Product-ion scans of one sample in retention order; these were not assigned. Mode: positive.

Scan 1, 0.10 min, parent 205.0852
m/z: 84.9984 96.0932 103.0037 103.9570 118.0868 118.1165 121.0637 124.0824 126.0603 127.9539 133.0796 134.0955 141.0876 142.0932 145.0118 145.0465 152.0774 162.1180 170.0864 188.0988 188.1136 205.0871
RA: 188 200 69 69 999 518 75 455 76 308 314 236 81 122 246 779 336 87 609 933 280 341

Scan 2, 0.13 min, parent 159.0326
m/z: 54.9871 55.0215 55.0601 56.9632 67.0557 71.0471 71.9512 72.0474 75.0587 81.0644 95.0837 97.0620 98.0945 98.9729 99.0859 99.9759 113.0549 117.0641 117.0968 123.0735 141.0026 141.0869 142.0825 159.0293
RA: 130 14 17 30 22 12 88 42 18 32 29 153 11 999 14 25 10 22 35 30 21 204 37 48

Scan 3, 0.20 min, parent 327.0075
m/z: 59.0613 77.0373 88.1104 98.9814 146.9133 151.0494 152.0564 153.0648 155.0756 168.0509 174.9864 204.9323 215.0184 220.8780 226.1075 227.0764 228.0848 229.0933 233.0289 240.1619 250.9913 251.0379 267.1898 292.1865 310.1288 310.1615 310.2179 310.3018
RA: 216 79 81 999 36 55 363 281 32 117 688 74 537 49 50 42 139 52 270 43 720 283 45 47 37 137 144 73

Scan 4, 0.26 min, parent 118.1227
m/z: 58.0660 59.0499 59.0612 59.0730 72.0793 74.0577 76.0729 76.1009 83.0511 86.0946 99.9802 100.1101 101.1171 118.1194
RA: 358 17 25 84 193 52 28 16 11 965 23 73 110 999

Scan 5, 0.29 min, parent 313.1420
m/z: 59.0630 65.0456 88.1123 91.0557 109.0982 121.0288 149.0231 170.0801 170.1202 194.1644 205.0857 211.1096 212.0947 212.1237 212.1373 239.0707 252.9942 253.1631 254.1337 271.1678 271.9460 278.2197 295.1960 295.2274 296.1919 296.2309 313.1418
RA: 42 14 25 641 12 17 999 18 17 18 258 12 18 14 11 24 13 10 21 34 50 25 22 39 21 137 573

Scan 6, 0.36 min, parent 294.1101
m/z: 70.0691 111.9150 112.8968 113.8971 114.0576 116.0721 133.1032 136.9361 136.9436 137.9417 146.0702 157.0457 160.0633 161.0960 165.0595 176.0105 185.0800 195.9790 195.9967 203.1027 211.0454 211.9523 218.0384 219.9465 221.1147 233.9644 234.0135 234.0620 236.0152 238.1168 259.1188 259.1537 276.1678 277.1350 277.1781 277.2137
RA: 55 23 999 47 41 72 28 51 37 86 29 40 68 80 47 21 22 73 28 78 88 41 120 24 118 31 573 49 86 25 117 49 27 47 118 20

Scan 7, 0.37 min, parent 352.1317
m/z: 91.0548 98.0252 99.0452 104.9912 112.8958 114.0393 136.9416 156.0779 160.0416 172.0940 176.0708 186.9857 187.0051 187.9989 189.0655 193.9815 195.9828 211.0368 234.0152 234.9217 251.9849 253.9804 253.9920 254.0153 268.8301 269.0951 269.8359 269.9953 270.1067 270.1484 292.0387 334.0888 335.1043 335.1616 335.1861
RA: 36 31 16 53 136 180 19 69 999 81 947 43 22 75 98 33 28 52 49 24 350 111 62 51 42 26 65 318 103 46 68 29 896 22 36

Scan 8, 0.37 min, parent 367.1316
m/z: 104.9931 112.8962 114.8947 120.9655 136.9399 160.0385 186.9950 202.9678 217.0641 218.9428 267.9773 268.8298 268.9977 269.0812 284.8071 284.9716 285.0328 285.1272 292.8771
RA: 73 474 10 207 39 10 118 543 13 16 12 509 141 18 42 999 15 24 78

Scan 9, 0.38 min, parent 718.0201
m/z: 112.8950 114.8940 234.9186 249.9881 251.9908 268.8263 292.8737 294.8753 300.9429 308.8516 316.9231 325.9154 332.8904 347.9640 389.9430 405.9226 421.9030 423.8979 439.9966 445.9593 521.8134 521.8579 528.1377 553.7786 553.9480 586.8144 588.2534 619.7826 619.8293 619.8682 619.9819 620.0275 620.2173 635.7867
RA: 227 161 267 999 255 183 524 260 121 196 390 126 413 582 276 141 344 230 117 118 223 414 192 131 164 439 135 139 848 417 139 174 313 141

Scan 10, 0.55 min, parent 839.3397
m/z: 425.1357 453.1664 839.3370
RA: 313 999 153

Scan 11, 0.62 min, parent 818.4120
m/z: 105.0701 119.0856 135.0805 267.1227 281.1371 295.1172 387.1801 397.1987 404.2063 415.2114 432.2380 818.4074
RA: 14 93 24 19 51 12 321 12 184 999 577 430

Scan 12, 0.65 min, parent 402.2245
m/z: 74.0997 87.0429 88.0766 88.1126 97.0731 99.0462 119.0472 119.0819 123.0827 135.0709 165.1312 214.1818 229.1964 265.1081 313.1613 313.2025 319.2159 346.1468 349.2710 367.2374 384.2631 385.1787 385.2238 385.2617 385.2921 402.2278
RA: 36 11 42 999 11 34 22 44 13 43 22 15 17 40 30 20 20 32 21 112 50 89 75 31 51 669

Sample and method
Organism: Homo sapiens
Study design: Glioblastoma stem-like cells (GSC 8-11) were transduced with lentiviral shRNA against ACADM (two hairpins) or a scrambled control to see how lipid levels change when ACADM is knocked down. Each sample was split into four replicates for lipidomics.
Sample: material: cultured cells; genotype: ACADM knockdown (shACADM6); strain: GSC 8-11
Dataset: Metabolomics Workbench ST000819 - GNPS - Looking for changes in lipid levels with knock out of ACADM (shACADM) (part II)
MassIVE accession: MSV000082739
